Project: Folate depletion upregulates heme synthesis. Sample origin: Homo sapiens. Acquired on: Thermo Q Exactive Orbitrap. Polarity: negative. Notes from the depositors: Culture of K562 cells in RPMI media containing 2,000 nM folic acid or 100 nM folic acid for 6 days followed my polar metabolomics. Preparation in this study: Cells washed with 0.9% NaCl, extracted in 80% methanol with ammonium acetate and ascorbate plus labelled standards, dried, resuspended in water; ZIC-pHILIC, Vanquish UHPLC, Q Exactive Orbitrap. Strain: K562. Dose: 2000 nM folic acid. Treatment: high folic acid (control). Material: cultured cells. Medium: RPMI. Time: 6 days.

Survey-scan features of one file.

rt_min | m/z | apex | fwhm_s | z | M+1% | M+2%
11.31 | 416.953 | 8.6e4 | 13 | - | - | -
11.31 | 182.009 | 7.7e4 | 15 | - | - | -
11.33 | 249.025 | 3.2e5 | 14 | - | - | -
11.33 | 297.025 | 2.3e5 | 12 | - | - | -
11.33 | 370.979 | 2.2e5 | 10 | - | - | -
11.35 | 327.036 | 2.2e5 | 16 | - | - | -
11.35 | 206.967 | 1.1e5 | 15 | - | - | -
11.35 | 293.051 | 7.9e4 | 13 | - | - | -
11.37 | 329.015 | 1.5e5 | 12 | 1 | 11 | -
11.39 | 402.011 | 3.7e5 | 13 | 1 | 11 | -
11.39 | 404.047 | 2.6e5 | 14 | 1 | 13 | -
11.39 | 744.086 | 1.9e5 | 17 | 1 | 27 | -
11.39 | 360.057 | 1.4e5 | 27 | - | - | -
11.39 | 275.088 | 1.3e5 | 10 | - | - | -
11.39 | 135.025 | 1.3e5 | 13 | - | - | -
11.39 | 434.094 | 1.2e5 | 13 | - | - | -
11.39 | 535.083 | 1.1e5 | 15 | 2 | 44 | -
11.39 | 317.062 | 1.1e5 | 24 | - | - | -
11.42 | 371.538 | 2.8e5 | 12 | 1 | 11 | -
11.42 | 241.059 | 1.1e5 | 14 | - | - | -
11.42 | 118.993 | 8.7e4 | 7 | - | - | -
11.42 | 111.020 | 8.0e4 | 15 | - | - | -
11.46 | 269.041 | 1.6e5 | 17 | - | - | -
11.46 | 290.051 | 1.3e5 | 28 | - | - | -
11.46 | 368.977 | 1.3e5 | 11 | 1 | 11 | 27
11.46 | 304.012 | 1.2e5 | 10 | 1 | 17 | -
11.46 | 159.030 | 9.0e4 | 26 | - | - | -
11.48 | 334.010 | 6.3e5 | 11 | - | - | -
11.50 | 263.021 | 5.6e5 | 12 | 1 | 8 | -
11.50 | 72.993 | 4.9e5 | 15 | - | - | -
11.50 | 358.938 | 3.9e5 | 7 | 1 | 9 | 4
11.50 | 280.960 | 2.8e5 | 9 | - | - | -
11.50 | 245.994 | 2.6e5 | 9 | - | - | -
11.50 | 262.025 | 1.4e5 | 12 | - | - | -
11.50 | 288.036 | 1.3e5 | 25 | - | - | -
11.50 | 140.980 | 1.2e5 | 13 | - | - | -
11.50 | 282.026 | 1.0e5 | 47 | - | - | -
11.52 | 260.986 | 1.5e5 | 10 | - | - | -
11.53 | 332.026 | 1.5e5 | 19 | - | - | -
11.53 | 300.949 | 1.4e5 | 14 | - | - | -
11.53 | 643.118 | 1.3e5 | 13 | 1 | 29 | -
11.53 | 149.009 | 1.2e5 | 13 | - | - | -
11.53 | 119.003 | 1.2e5 | 9 | - | - | -
11.53 | 222.972 | 1.1e5 | 18 | - | - | -
11.57 | 213.999 | 5.2e5 | 15 | 1 | 8 | -
11.57 | 178.982 | 1.6e5 | 20 | - | - | -
11.57 | 195.030 | 1.6e5 | 22 | - | - | -
11.57 | 118.994 | 8.4e4 | 11 | - | - | -
11.59 | 305.062 | 1.1e5 | 6 | - | - | -
11.61 | 338.066 | 4.3e5 | 11 | 1 | 8 | 4
11.61 | 371.026 | 4.1e5 | 14 | 1 | 13 | 4
11.61 | 277.020 | 3.1e5 | 16 | 1 | 10 | -
11.61 | 164.056 | 2.4e5 | 13 | - | - | -
11.61 | 199.025 | 1.3e5 | 50 | - | - | -
11.61 | 359.073 | 1.0e5 | 12 | - | - | -
11.61 | 134.047 | 9.8e4 | 74 | - | - | -
11.64 | 236.041 | 2.5e5 | 11 | - | - | -
11.64 | 357.046 | 2.4e5 | 14 | 1 | 16 | -
11.64 | 401.036 | 2.0e5 | 13 | 1 | 15 | -
11.64 | 137.024 | 1.1e5 | 20 | - | - | -
11.64 | 317.015 | 1.0e5 | 12 | - | - | -
11.64 | 169.050 | 8.3e4 | 17 | - | - | -
11.64 | 314.999 | 7.7e4 | 10 | - | - | -
11.66 | 303.036 | 1.5e5 | 19 | 1 | 19 | -
11.68 | 186.004 | 4.1e5 | 15 | - | - | -
11.68 | 205.035 | 3.7e5 | 11 | 1 | 8 | -
11.68 | 168.981 | 3.2e5 | 13 | - | - | -
11.68 | 179.020 | 3.1e5 | 13 | - | - | -
11.68 | 297.036 | 2.5e5 | 14 | 1 | 18 | -
11.68 | 465.982 | 1.7e5 | 13 | - | - | -
11.68 | 126.020 | 1.5e5 | 92 | - | - | -
11.68 | 347.026 | 1.4e5 | 13 | - | - | -
11.68 | 243.014 | 1.2e5 | 20 | - | - | -
11.68 | 344.026 | 9.5e4 | 15 | - | - | -
11.68 | 233.030 | 8.6e4 | 14 | - | - | -
11.68 | 358.040 | 8.4e4 | 12 | - | - | -
11.70 | 374.997 | 1.4e5 | 10 | 1 | 14 | -
11.72 | 236.023 | 4.0e5 | 10 | 1 | 7 | -
11.72 | 88.988 | 2.7e5 | 9 | - | - | -
11.72 | 379.063 | 2.6e5 | 11 | 1 | 17 | 2
11.72 | 145.014 | 2.5e5 | 26 | - | - | -
11.72 | 244.952 | 2.2e5 | 8 | - | - | -
11.72 | 450.089 | 1.8e5 | 12 | 1 | 16 | -
11.72 | 127.004 | 1.8e5 | 17 | - | - | -
11.72 | 142.014 | 1.8e5 | 44 | - | - | -
11.72 | 124.004 | 1.8e5 | 22 | - | - | -
11.72 | 274.056 | 1.6e5 | 13 | - | - | -
11.72 | 183.004 | 1.3e5 | 17 | - | - | -
11.72 | 275.041 | 1.3e5 | 14 | 1 | 16 | -
11.72 | 275.052 | 8.9e4 | 15 | - | - | -
11.72 | 302.052 | 8.2e4 | 18 | - | - | -
11.72 | 331.031 | 8.1e4 | 13 | - | - | -
11.73 | 504.039 | 2.1e5 | 9 | 1 | 14 | -
11.73 | 655.111 | 1.5e5 | 13 | 1 | 23 | -
11.73 | 492.093 | 1.3e5 | 11 | - | - | -
11.73 | 383.009 | 1.1e5 | 9 | - | - | -
11.73 | 226.942 | 8.6e4 | 13 | - | - | -
11.73 | 308.062 | 8.5e4 | 32 | - | - | -
11.75 | 189.004 | 5.5e5 | 13 | 1 | 8 | -
11.75 | 78.959 | 5.0e5 | 17 | - | - | -
11.75 | 264.072 | 2.8e5 | 20 | 1 | 9 | -
11.75 | 333.057 | 2.6e5 | 12 | 1 | 11 | -
11.75 | 313.004 | 2.2e5 | 10 | 1 | 11 | -
11.75 | 649.094 | 1.3e5 | 14 | 1 | 36 | 16
11.75 | 144.030 | 9.6e4 | 13 | - | - | -
11.75 | 98.025 | 8.8e4 | 44 | - | - | -
11.75 | 779.131 | 8.6e4 | 11 | - | - | -
11.75 | 292.067 | 8.2e4 | 20 | - | - | -
11.75 | 148.964 | 7.9e4 | 11 | - | - | -
11.77 | 329.062 | 1.3e5 | 13 | - | - | -
11.77 | 452.082 | 9.6e4 | 13 | 1 | 19 | -
11.79 | 165.040 | 6.6e5 | 15 | - | - | -
11.79 | 306.067 | 5.2e5 | 13 | 2 | 25 | -
11.79 | 219.014 | 3.9e5 | 13 | - | - | -
11.79 | 209.030 | 3.3e5 | 15 | - | - | -
11.79 | 170.009 | 2.8e5 | 33 | - | - | -
11.79 | 99.009 | 2.4e5 | 17 | - | - | -
11.79 | 188.020 | 2.2e5 | 17 | - | - | -
11.79 | 311.052 | 1.6e5 | 13 | - | - | -
11.79 | 304.060 | 1.2e5 | 15 | - | - | -
11.79 | 167.994 | 1.1e5 | 22 | - | - | -
11.79 | 88.004 | 9.5e4 | 35 | - | - | -
11.79 | 275.088 | 8.9e4 | 12 | - | - | -
11.82 | 158.009 | 7.8e5 | 13 | 1 | 7 | -
11.82 | 272.088 | 1.2e5 | 15 | - | - | -
11.82 | 223.024 | 1.2e5 | 23 | - | - | -
11.82 | 86.025 | 1.1e5 | 17 | - | - | -
11.84 | 588.075 | 3.6e5 | 13 | 1 | 18 | 5
11.86 | 500.068 | 4.7e5 | 15 | 1 | 22 | 9
11.86 | 72.993 | 3.4e5 | 13 | - | - | -
11.86 | 245.030 | 2.9e5 | 13 | 1 | 11 | -
11.86 | 233.011 | 2.5e5 | 11 | - | - | -
11.86 | 162.004 | 2.1e5 | 13 | - | - | -
11.86 | 215.020 | 1.9e5 | 30 | - | - | -
11.86 | 293.956 | 1.5e5 | 8 | - | - | -
11.86 | 221.939 | 1.5e5 | 7 | - | - | -
11.86 | 293.534 | 1.0e5 | 11 | - | - | -
11.86 | 239.019 | 1.0e5 | 31 | - | - | -
11.90 | 287.953 | 4.8e5 | 11 | - | - | -
11.90 | 261.072 | 4.6e5 | 12 | 1 | 10 | -
11.90 | 209.976 | 4.3e5 | 13 | - | - | -
11.90 | 110.970 | 3.3e5 | 11 | - | - | -
11.90 | 434.038 | 2.6e5 | 12 | 1 | 13 | -
11.90 | 200.965 | 2.4e5 | 11 | - | - | -
11.90 | 269.942 | 2.1e5 | 12 | - | - | -
11.90 | 289.949 | 2.0e5 | 11 | - | - | -
11.90 | 132.995 | 1.9e5 | 11 | - | - | -
11.90 | 138.987 | 1.9e5 | 13 | - | - | -
11.90 | 144.945 | 1.8e5 | 11 | - | - | -
11.90 | 376.894 | 1.5e5 | 7 | - | - | -
11.90 | 454.074 | 1.5e5 | 16 | - | - | -
11.90 | 290.946 | 1.5e5 | 11 | - | - | -
11.90 | 128.968 | 1.4e5 | 13 | - | - | -
11.90 | 242.030 | 1.2e5 | 12 | - | - | -
11.90 | 338.005 | 1.2e5 | 31 | - | - | -
11.90 | 229.046 | 1.2e5 | 12 | - | - | -
11.90 | 204.980 | 1.1e5 | 7 | - | - | -
11.90 | 299.916 | 1.0e5 | 7 | 1 | 29 | -
11.90 | 334.022 | 9.8e4 | 9 | - | - | -
11.90 | 211.971 | 9.7e4 | 13 | - | - | -
11.90 | 198.954 | 9.6e4 | 22 | - | - | -
11.90 | 371.933 | 9.5e4 | 8 | - | - | -
11.90 | 271.938 | 9.3e4 | 12 | - | - | -
11.90 | 125.036 | 9.1e4 | 17 | - | - | -
11.90 | 300.913 | 9.0e4 | 8 | - | - | -
11.90 | 308.978 | 8.9e4 | 15 | - | - | -
11.90 | 192.962 | 8.7e4 | 13 | - | - | -
11.90 | 226.932 | 8.5e4 | 7 | - | - | -
11.90 | 328.927 | 7.8e4 | 12 | - | - | -
11.92 | 247.057 | 2.2e5 | 11 | - | - | -
11.92 | 366.927 | 1.9e5 | 10 | 1 | 26 | 12
11.92 | 558.038 | 1.7e5 | 9 | 2 | 55 | -
11.92 | 348.916 | 1.4e5 | 12 | 1 | 15 | -
11.92 | 314.946 | 8.9e4 | 11 | - | - | -
11.93 | 309.046 | 6.7e5 | 14 | 1 | 11 | -
11.93 | 594.926 | 4.1e5 | 9 | 1 | 19 | 17
11.93 | 213.015 | 3.7e5 | 13 | - | - | -
11.93 | 319.031 | 1.2e5 | 16 | 1 | 17 | -
11.93 | 610.906 | 1.0e5 | 9 | 1 | 18 | -
11.93 | 315.047 | 8.6e4 | 13 | - | - | -
11.93 | 616.908 | 7.9e4 | 9 | 1 | 37 | -
11.97 | 361.041 | 5.8e5 | 12 | - | - | -
11.97 | 368.026 | 2.2e5 | 9 | 1 | 13 | -
11.97 | 248.041 | 1.1e5 | 15 | - | - | -
11.97 | 284.041 | 1.1e5 | 19 | - | - | -
11.97 | 501.934 | 9.5e4 | 11 | - | - | -
11.97 | 160.025 | 9.4e4 | 28 | - | - | -
11.97 | 542.927 | 8.1e4 | 7 | - | - | -
11.97 | 393.905 | 8.0e4 | 13 | - | - | -
11.99 | 496.988 | 2.9e5 | 14 | 1 | 14 | -
11.99 | 371.062 | 1.4e5 | 13 | - | - | -
12.01 | 204.015 | 6.9e5 | 15 | 1 | 9 | -
12.01 | 493.945 | 5.3e5 | 10 | 2 | 38 | -
12.01 | 442.017 | 4.8e5 | 13 | 1 | 8 | -
12.01 | 416.014 | 3.9e5 | 8 | 1 | 15 | -
12.01 | 520.907 | 3.7e5 | 12 | 1 | 12 | -
12.01 | 111.020 | 3.3e5 | 15 | - | - | -
12.01 | 323.028 | 3.2e5 | 12 | 1 | 13 | -
12.01 | 282.953 | 2.4e5 | 10 | - | - | -
12.01 | 372.985 | 2.2e5 | 10 | - | - | -
12.01 | 264.942 | 1.6e5 | 11 | - | - | -
12.01 | 326.052 | 1.4e5 | 15 | - | - | -
12.01 | 316.031 | 1.3e5 | 14 | 1 | 18 | -
12.01 | 472.977 | 1.3e5 | 12 | 1 | 13 | -
12.01 | 364.982 | 1.3e5 | 15 | - | - | -
12.01 | 407.014 | 1.2e5 | 9 | - | - | -
12.01 | 347.026 | 1.2e5 | 13 | - | - | -
12.01 | 235.009 | 9.1e4 | 14 | - | - | -
12.01 | 214.036 | 8.9e4 | 17 | - | - | -
12.03 | 392.903 | 4.6e5 | 14 | - | - | -
12.03 | 522.940 | 1.1e5 | 15 | - | - | -
12.04 | 78.959 | 5.2e5 | 13 | - | - | -
12.04 | 252.960 | 3.0e5 | 12 | - | - | -
12.04 | 304.982 | 2.1e5 | 9 | - | - | -
12.04 | 844.935 | 1.7e5 | 13 | 1 | 29 | 16
12.04 | 359.989 | 1.1e5 | 13 | - | - | -
12.04 | 158.925 | 9.6e4 | 17 | - | - | -
12.04 | 241.012 | 9.4e4 | 20 | - | - | -
12.06 | 602.898 | 1.4e5 | 9 | 1 | 16 | 28
12.06 | 404.998 | 1.2e5 | 12 | - | - | -
12.06 | 526.910 | 9.8e4 | 19 | - | - | -
12.08 | 290.967 | 6.8e5 | 13 | 1 | 7 | 3
12.08 | 196.923 | 5.9e5 | 11 | - | - | -
12.08 | 98.956 | 5.3e5 | 11 | - | - | -
12.08 | 307.031 | 2.3e5 | 25 | 1 | 11 | -
12.08 | 421.960 | 2.0e5 | 11 | 2 | 29 | -
12.08 | 176.917 | 1.1e5 | 11 | - | - | -
12.08 | 196.931 | 1.1e5 | 11 | - | - | -
12.08 | 174.937 | 9.7e4 | 15 | - | - | -
12.08 | 388.935 | 9.7e4 | 10 | - | - | -
12.08 | 211.001 | 9.7e4 | 13 | - | - | -
12.08 | 195.927 | 9.5e4 | 11 | - | - | -
12.08 | 98.964 | 9.5e4 | 11 | - | - | -
12.08 | 343.993 | 9.4e4 | 12 | - | - | -
12.08 | 618.877 | 8.5e4 | 9 | - | - | -
12.08 | 822.961 | 8.4e4 | 11 | - | - | -
12.10 | 458.938 | 1.8e5 | 11 | - | - | -
12.11 | 436.956 | 6.7e5 | 10 | 1 | 6 | 3
12.11 | 259.022 | 5.4e5 | 13 | 1 | 7 | -
12.11 | 288.987 | 3.7e5 | 10 | 1 | 8 | -
12.11 | 118.942 | 2.4e5 | 13 | - | - | -
12.11 | 678.988 | 2.4e5 | 13 | 1 | 17 | 10
12.11 | 191.012 | 2.3e5 | 20 | - | - | -
12.11 | 246.025 | 2.2e5 | 13 | - | - | -
12.11 | 85.029 | 1.9e5 | 15 | - | - | -
12.11 | 216.909 | 1.6e5 | 13 | - | - | -
12.11 | 191.028 | 1.5e5 | 17 | - | - | -
12.11 | 217.016 | 1.2e5 | 17 | - | - | -
12.11 | 189.004 | 1.0e5 | 13 | - | - | -
12.11 | 391.032 | 9.8e4 | 7 | - | - | -
12.11 | 152.918 | 8.0e4 | 11 | - | - | -
12.13 | 362.920 | 1.4e5 | 15 | - | - | -
12.15 | 212.989 | 2.8e5 | 15 | - | - | -
12.15 | 87.009 | 2.6e5 | 22 | - | - | -
12.15 | 147.030 | 1.3e5 | 22 | - | - | -
12.15 | 700.970 | 1.2e5 | 15 | - | - | -
12.15 | 339.006 | 1.1e5 | 16 | - | - | -
12.15 | 231.014 | 7.7e4 | 14 | - | - | -
12.19 | 360.971 | 5.4e5 | 27 | - | - | -
12.19 | 191.029 | 2.3e5 | 15 | - | - | -
12.19 | 198.004 | 1.1e5 | 17 | - | - | -
12.19 | 335.043 | 9.9e4 | 14 | - | - | -
12.19 | 191.008 | 8.7e4 | 15 | - | - | -
12.22 | 293.997 | 2.5e5 | 21 | - | - | -
12.22 | 154.014 | 1.2e5 | 26 | - | - | -
12.26 | 342.047 | 5.6e5 | 13 | 1 | 17 | -
12.26 | 370.042 | 9.6e4 | 14 | - | - | -
12.30 | 402.011 | 3.2e5 | 13 | 1 | 11 | -
12.30 | 372.971 | 2.3e5 | 19 | 1 | 17 | -
12.30 | 462.067 | 1.2e5 | 12 | 1 | 21 | -
12.30 | 230.529 | 1.2e5 | 12 | - | - | -
12.30 | 287.041 | 1.1e5 | 37 | 1 | 14 | -
12.32 | 503.945 | 6.5e5 | 15 | 1 | 27 | -
12.32 | 537.934 | 9.3e4 | 14 | 1 | 13 | -
12.33 | 604.070 | 3.1e5 | 13 | 1 | 21 | 9
12.33 | 272.041 | 2.5e5 | 12 | 1 | 12 | -
12.33 | 259.009 | 2.2e5 | 12 | - | - | -
12.33 | 252.468 | 1.4e5 | 16 | - | - | -
12.33 | 299.051 | 1.3e5 | 12 | - | - | -
12.33 | 521.957 | 1.0e5 | 15 | 1 | 15 | -
12.33 | 247.046 | 9.5e4 | 17 | - | - | -
12.33 | 354.061 | 7.9e4 | 12 | - | - | -
12.35 | 344.062 | 1.6e5 | 11 | 1 | 12 | -
12.35 | 525.926 | 7.7e4 | 15 | - | - | -
12.37 | 453.089 | 1.3e5 | 11 | - | - | -
12.37 | 505.947 | 9.5e4 | 13 | 1 | 15 | -
12.41 | 304.078 | 1.7e5 | 11 | 1 | 15 | -
12.41 | 357.046 | 1.6e5 | 16 | 1 | 14 | -
12.41 | 248.041 | 1.5e5 | 12 | - | - | -
12.41 | 274.020 | 1.5e5 | 11 | 1 | 11 | -
12.41 | 401.036 | 1.2e5 | 21 | - | - | -
12.41 | 230.030 | 9.8e4 | 11 | - | - | -
12.43 | 413.036 | 9.7e4 | 13 | - | - | -
12.44 | 399.010 | 1.5e5 | 15 | - | - | -
12.44 | 322.042 | 9.4e4 | 29 | - | - | -
12.44 | 233.030 | 9.4e4 | 11 | - | - | -
12.52 | 157.007 | 1.0e5 | 20 | - | - | -
12.55 | 142.998 | 1.6e5 | 22 | - | - | -
12.59 | 422.087 | 4.8e5 | 12 | 1 | 16 | 3
12.59 | 115.999 | 9.8e4 | 18 | - | - | -
12.62 | 112.052 | 1.1e5 | 140 | - | - | -
12.62 | 269.015 | 1.0e5 | 19 | - | - | -
12.62 | 136.040 | 8.4e4 | 15 | - | - | -
12.66 | 226.036 | 7.6e5 | 16 | 1 | 11 | -
12.70 | 216.999 | 1.1e5 | 18 | - | - | -
12.73 | 185.045 | 2.0e5 | 13 | - | - | -
12.77 | 172.958 | 3.8e5 | 22 | - | - | -
12.77 | 223.024 | 1.6e5 | 16 | 1 | 12 | -
12.77 | 338.049 | 1.3e5 | 15 | - | - | -
12.77 | 131.082 | 1.2e5 | 15 | - | - | -
12.77 | 318.047 | 1.2e5 | 15 | 1 | 12 | -
12.77 | 273.025 | 8.3e4 | 14 | - | - | -
12.79 | 304.061 | 4.0e5 | 12 | 1 | 11 | 5
12.79 | 328.031 | 1.2e5 | 36 | - | - | -
12.81 | 386.036 | 1.5e5 | 26 | 1 | 18 | -
12.81 | 214.987 | 1.2e5 | 15 | - | - | -
12.84 | 337.041 | 2.1e5 | 16 | - | - | -
12.86 | 291.036 | 1.0e5 | 16 | - | - | -
12.88 | 303.036 | 2.0e5 | 12 | 1 | 10 | -
12.88 | 370.021 | 1.3e5 | 14 | - | - | -
12.88 | 340.031 | 1.2e5 | 13 | 1 | 15 | -
12.88 | 319.031 | 9.9e4 | 19 | - | - | -
12.90 | 403.052 | 5.1e5 | 15 | 1 | 18 | 4
12.90 | 622.993 | 9.9e4 | 14 | 1 | 15 | -
12.92 | 290.051 | 4.2e5 | 13 | 1 | 10 | -
12.92 | 601.010 | 2.1e5 | 14 | - | - | -
12.92 | 201.004 | 1.5e5 | 28 | - | - | -
12.92 | 402.995 | 1.3e5 | 13 | 1 | 15 | -
12.92 | 371.026 | 9.4e4 | 18 | 1 | 19 | -
12.92 | 185.009 | 9.3e4 | 13 | - | - | -
12.92 | 297.025 | 9.1e4 | 11 | - | - | -
12.92 | 331.031 | 8.1e4 | 15 | - | - | -
12.92 | 237.007 | 7.7e4 | 10 | - | - | -
12.95 | 133.014 | 7.1e5 | 15 | - | - | -
12.95 | 177.004 | 2.2e5 | 18 | - | - | -
12.95 | 320.026 | 2.0e5 | 12 | 1 | 10 | -
12.95 | 258.025 | 1.3e5 | 12 | - | - | -
12.95 | 115.004 | 1.1e5 | 20 | - | - | -
12.95 | 78.959 | 1.0e5 | 24 | - | - | -
12.95 | 295.030 | 8.1e4 | 14 | - | - | -
12.97 | 271.472 | 4.3e5 | 19 | - | - | -
12.99 | 350.036 | 7.6e5 | 11 | 1 | 13 | 3
12.99 | 287.041 | 2.4e5 | 15 | 1 | 17 | -
12.99 | 147.030 | 1.2e5 | 20 | - | - | -
12.99 | 302.052 | 1.1e5 | 15 | - | - | -
12.99 | 581.912 | 8.1e4 | 20 | - | - | -
13.01 | 330.047 | 2.1e5 | 16 | 1 | 11 | -
13.01 | 463.986 | 7.7e4 | 18 | 1 | 32 | -
13.03 | 204.015 | 3.5e5 | 15 | 1 | 7 | -
13.03 | 304.031 | 2.3e5 | 16 | 1 | 11 | -
13.03 | 442.017 | 2.1e5 | 15 | - | - | -
13.03 | 559.931 | 1.7e5 | 16 | 1 | 12 | -
13.03 | 565.932 | 1.6e5 | 19 | 1 | 30 | 16
13.03 | 271.973 | 1.2e5 | 16 | - | - | -
13.03 | 174.004 | 9.0e4 | 18 | - | - | -
13.03 | 430.056 | 8.4e4 | 18 | - | - | -
13.03 | 398.036 | 8.1e4 | 14 | 1 | 9 | -
13.06 | 90.971 | 3.4e5 | 63 | - | - | -
13.06 | 181.014 | 1.9e5 | 74 | - | - | -
13.06 | 492.093 | 1.4e5 | 15 | 1 | 18 | -
13.06 | 388.945 | 1.2e5 | 51 | - | - | -
13.08 | 453.066 | 4.3e5 | 12 | 1 | 19 | 4
13.10 | 226.029 | 2.8e5 | 12 | 2 | 17 | -
13.10 | 240.015 | 1.5e5 | 15 | - | - | -
13.10 | 201.040 | 8.7e4 | 20 | - | - | -
13.14 | 343.042 | 7.8e4 | 14 | - | - | -
13.17 | 225.004 | 9.0e4 | 44 | - | - | -
13.23 | 301.020 | 9.5e4 | 16 | 1 | 16 | -
13.24 | 231.014 | 3.9e5 | 19 | 1 | 10 | -
13.24 | 159.030 | 2.9e5 | 15 | - | - | -
13.24 | 132.030 | 1.3e5 | 13 | - | - | -
13.24 | 239.003 | 9.1e4 | 42 | - | - | -
13.28 | 277.056 | 1.5e5 | 12 | 1 | 12 | -
13.35 | 293.015 | 1.7e5 | 22 | - | - | -
13.37 | 232.924 | 1.2e5 | 22 | - | - | -
13.39 | 332.026 | 1.7e5 | 27 | 1 | 14 | -
13.43 | 328.031 | 4.3e5 | 18 | 1 | 14 | -
13.43 | 153.067 | 3.8e5 | 37 | 1 | 9 | -
13.46 | 161.009 | 3.7e5 | 15 | - | - | -
13.46 | 142.999 | 8.5e4 | 15 | - | - | -
13.50 | 187.025 | 3.2e5 | 13 | 1 | 13 | -
13.50 | 110.024 | 1.6e5 | 7 | - | - | -
13.50 | 217.035 | 1.6e5 | 13 | - | - | -
13.50 | 127.004 | 1.5e5 | 13 | - | - | -
13.50 | 239.020 | 9.4e4 | 13 | - | - | -
13.50 | 291.036 | 8.4e4 | 12 | - | - | -
13.50 | 261.025 | 8.2e4 | 16 | - | - | -
13.52 | 262.020 | 1.1e5 | 12 | - | - | -
13.54 | 216.051 | 2.6e5 | 13 | - | - | -
13.54 | 424.036 | 1.6e5 | 11 | 1 | 15 | -
13.54 | 159.527 | 1.5e5 | 13 | - | - | -
13.54 | 386.008 | 1.1e5 | 12 | 1 | 10 | -
13.54 | 172.062 | 8.1e4 | 13 | - | - | -
13.54 | 216.999 | 8.1e4 | 15 | - | - | -
13.55 | 364.026 | 2.0e5 | 13 | 1 | 10 | -
13.55 | 323.025 | 1.6e5 | 14 | - | - | -
13.55 | 663.116 | 7.8e4 | 9 | 1 | 25 | -
13.57 | 342.044 | 6.2e5 | 13 | 1 | 13 | 4
13.57 | 284.041 | 1.3e5 | 11 | 1 | 9 | -
13.57 | 146.046 | 8.1e4 | 17 | - | - | -
